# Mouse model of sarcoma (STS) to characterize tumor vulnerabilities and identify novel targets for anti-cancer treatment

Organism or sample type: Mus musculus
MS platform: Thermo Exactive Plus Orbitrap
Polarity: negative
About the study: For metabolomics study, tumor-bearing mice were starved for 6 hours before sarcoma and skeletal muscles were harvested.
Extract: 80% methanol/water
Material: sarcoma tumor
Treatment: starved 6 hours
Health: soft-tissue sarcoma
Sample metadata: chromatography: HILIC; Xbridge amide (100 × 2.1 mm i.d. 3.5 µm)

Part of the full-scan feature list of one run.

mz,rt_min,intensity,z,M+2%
89.021,2.40,8.5e5,-,-
437.304,2.40,4.5e5,1,31
116.928,2.40,3.7e5,-,-
87.009,2.42,3.5e6,1,3
196.028,2.42,9.0e5,-,-
78.919,2.42,4.6e5,-,-
166.018,2.44,4.2e6,-,-
124.991,2.44,1.8e6,1,5
122.976,2.44,7.1e5,-,-
116.928,2.44,5.3e5,-,-
80.917,2.44,5.1e5,-,-
145.051,2.44,4.8e5,-,-
390.315,2.46,4.6e5,1,30
89.024,2.50,1.2e8,1,-
124.007,2.50,6.4e5,-,-
124.991,2.52,1.9e6,-,-
122.976,2.52,7.5e5,-,-
117.056,2.52,4.1e5,-,-
89.024,2.56,1.3e8,1,-
142.998,2.56,1.0e6,-,-
747.520,2.66,8.2e5,1,11
117.019,2.66,7.7e5,-,-
223.997,2.66,4.8e5,-,-
189.004,2.66,4.4e5,-,-
89.024,2.68,2.3e8,-,-
241.012,2.68,1.6e7,1,33
173.009,2.68,4.6e6,1,-
885.554,2.68,3.6e6,1,20
208.986,2.68,3.5e6,1,32
205.035,2.68,3.0e6,1,-
263.041,2.68,1.3e6,-,-
129.019,2.68,1.3e6,1,-
71.014,2.68,1.0e6,-,-
112.988,2.68,1.0e6,-,-
99.009,2.68,1.0e6,-,-
111.009,2.68,8.7e5,1,-
883.539,2.68,6.8e5,1,-
144.002,2.68,6.7e5,1,-
178.000,2.68,6.3e5,1,9
145.014,2.68,6.3e5,-,-
295.067,2.68,5.1e5,-,-
124.988,2.68,4.9e5,1,-
857.524,2.68,4.5e5,1,-
834.532,2.69,6.6e5,1,-
255.233,2.69,6.4e5,1,-
164.021,2.69,4.8e5,1,-
145.051,2.69,4.2e5,-,-
281.249,2.69,4.1e5,-,-
121.041,2.71,8.9e5,1,-
92.928,2.73,5.5e5,-,-
221.012,2.75,4.7e5,1,5
92.928,2.77,6.4e5,-,-
578.303,2.77,4.3e5,1,30
524.278,2.81,6.6e5,1,-
462.299,2.83,8.7e5,1,-
554.303,2.83,6.5e5,1,27
145.051,2.83,5.9e5,-,-
89.021,2.85,1.5e6,-,-
226.996,2.87,2.7e6,1,31
464.315,2.87,5.7e5,1,5
111.020,2.87,4.5e5,-,-
558.334,2.89,2.6e6,1,33
436.283,2.89,1.9e6,1,2
556.318,2.89,6.7e5,1,23
145.051,2.91,7.5e5,-,-
580.363,2.91,5.3e5,1,-
582.378,2.93,2.2e6,1,6
578.347,2.93,5.5e5,1,-
89.014,2.93,3.9e5,-,-
111.020,2.95,2.4e6,1,-
530.301,2.95,2.2e6,1,27
554.347,2.99,5.4e6,1,6
612.390,2.99,1.1e6,1,7
89.015,2.99,4.3e5,-,-
88.997,2.99,4.3e5,-,-
89.053,2.99,4.1e5,-,-
584.357,3.01,4.3e6,1,7
145.051,3.01,1.0e6,1,-
89.034,3.01,6.4e5,-,-
88.996,3.03,4.6e5,-,-
89.024,3.07,3.5e8,-,-
480.309,3.07,1.6e6,1,-
452.278,3.11,1.2e6,1,4
89.014,3.11,4.6e5,-,-
89.034,3.19,6.1e5,-,-
89.016,3.19,5.0e5,-,-
201.038,3.22,2.0e6,-,-
89.024,3.24,3.3e8,1,1
152.996,3.24,4.4e5,-,-
160.061,3.26,5.1e5,-,-
119.035,3.28,9.4e5,-,-
71.014,3.31,7.9e5,-,-
89.024,3.33,3.5e8,1,-
117.019,3.35,2.1e7,1,-
99.009,3.35,1.7e6,1,-
73.029,3.37,2.3e6,-,-
103.040,3.37,1.1e6,1,-
88.997,3.37,4.8e5,-,-
89.034,3.37,3.7e5,-,-
142.998,3.39,4.6e6,1,1
226.996,3.39,4.4e6,1,31
173.009,3.39,3.2e6,1,-
281.051,3.39,2.3e6,1,3
263.041,3.39,1.0e6,1,-
112.988,3.39,6.6e5,-,-
309.047,3.39,4.8e5,1,2
129.019,3.42,2.3e6,1,-
111.009,3.42,1.3e6,1,-
128.035,3.42,9.7e5,-,-
187.042,3.42,7.5e5,1,43
71.014,3.46,6.4e5,-,-
89.024,3.50,8.7e7,1,-
73.029,3.53,1.9e6,-,-
118.023,3.57,7.8e5,-,-
112.988,3.57,5.2e5,-,-
85.030,3.57,4.0e5,-,-
218.103,3.61,2.5e6,1,1
175.025,3.63,4.4e7,1,1
117.019,3.63,3.1e7,1,1
128.035,3.63,4.0e6,1,1
73.029,3.63,3.5e6,1,-
87.009,3.63,1.3e6,1,-
146.046,3.63,9.3e5,1,-
137.036,3.63,8.1e5,1,-
119.035,3.63,7.1e5,1,-
152.996,3.63,5.5e5,1,-
211.001,3.63,5.1e5,1,-
85.030,3.63,4.6e5,-,-
93.046,3.63,4.3e5,1,-
182.032,3.63,3.7e5,1,-
174.017,3.65,2.7e6,1,1
115.004,3.65,1.8e6,1,2
105.019,3.65,4.3e5,-,-
71.014,3.72,4.1e5,-,-
134.047,3.82,3.8e5,1,-
89.024,3.87,8.4e6,-,-
135.031,3.89,1.0e7,-,-
73.029,3.93,1.1e6,-,-
135.031,3.95,1.3e7,1,-
761.586,3.95,1.1e6,1,10
111.020,4.00,5.1e5,-,-
243.062,4.13,5.1e6,1,1
111.020,4.13,6.6e5,1,-
89.024,4.15,5.3e6,-,-
73.029,4.15,8.3e5,-,-
171.139,4.15,5.5e5,-,-
94.981,4.15,4.6e5,-,-
151.026,4.17,4.5e6,1,-
112.052,4.21,4.3e6,1,-
134.047,4.26,9.7e5,1,-
151.026,4.32,7.6e6,1,-
89.024,4.37,3.9e6,-,-
157.037,4.45,6.0e6,1,1
864.581,4.45,1.4e6,1,-
114.031,4.45,8.6e5,1,-
171.139,4.45,5.6e5,-,-
97.004,4.45,4.2e5,1,-
73.029,4.48,6.9e5,-,-
245.078,4.48,4.8e5,1,1
141.017,4.64,4.8e5,-,-
89.024,4.71,2.7e6,-,-
141.017,4.78,5.4e5,-,-
73.029,4.83,5.7e5,-,-
73.029,4.90,5.6e5,-,-
89.024,4.92,2.1e6,-,-
840.582,5.00,7.6e5,1,-
141.017,5.02,6.7e5,-,-
73.029,5.07,4.7e5,-,-
89.024,5.18,2.1e6,-,-
141.017,5.18,7.3e5,-,-
171.139,5.18,4.6e5,-,-
267.073,5.32,9.5e6,1,1
816.580,5.32,1.3e6,1,-
89.024,5.41,1.8e6,-,-
135.031,5.41,5.7e5,-,-
73.029,5.43,4.8e5,-,-
171.139,5.46,4.5e5,-,-
73.029,5.50,4.8e5,-,-
141.017,5.57,8.2e5,-,-
89.024,5.62,1.6e6,-,-
171.139,5.71,4.4e5,-,-
163.061,5.74,1.2e6,-,-
89.024,5.78,1.5e6,-,-
163.061,5.86,1.6e6,-,-
223.082,5.90,2.3e6,1,2
141.017,5.90,8.7e5,-,-
842.597,5.90,3.9e5,1,-
141.017,6.07,8.9e5,-,-
89.024,6.10,1.3e6,-,-
73.029,6.12,4.7e5,-,-
89.024,6.37,1.2e6,-,-
242.078,6.37,1.0e6,1,1
203.082,6.55,3.6e6,1,1
130.087,6.60,1.2e7,-,-
143.046,6.60,3.7e5,-,-
164.072,6.64,1.7e7,1,-
128.035,6.64,7.4e5,1,-
233.078,6.64,3.9e5,-,-
243.062,6.66,2.6e6,1,1
147.045,6.66,8.2e5,1,-
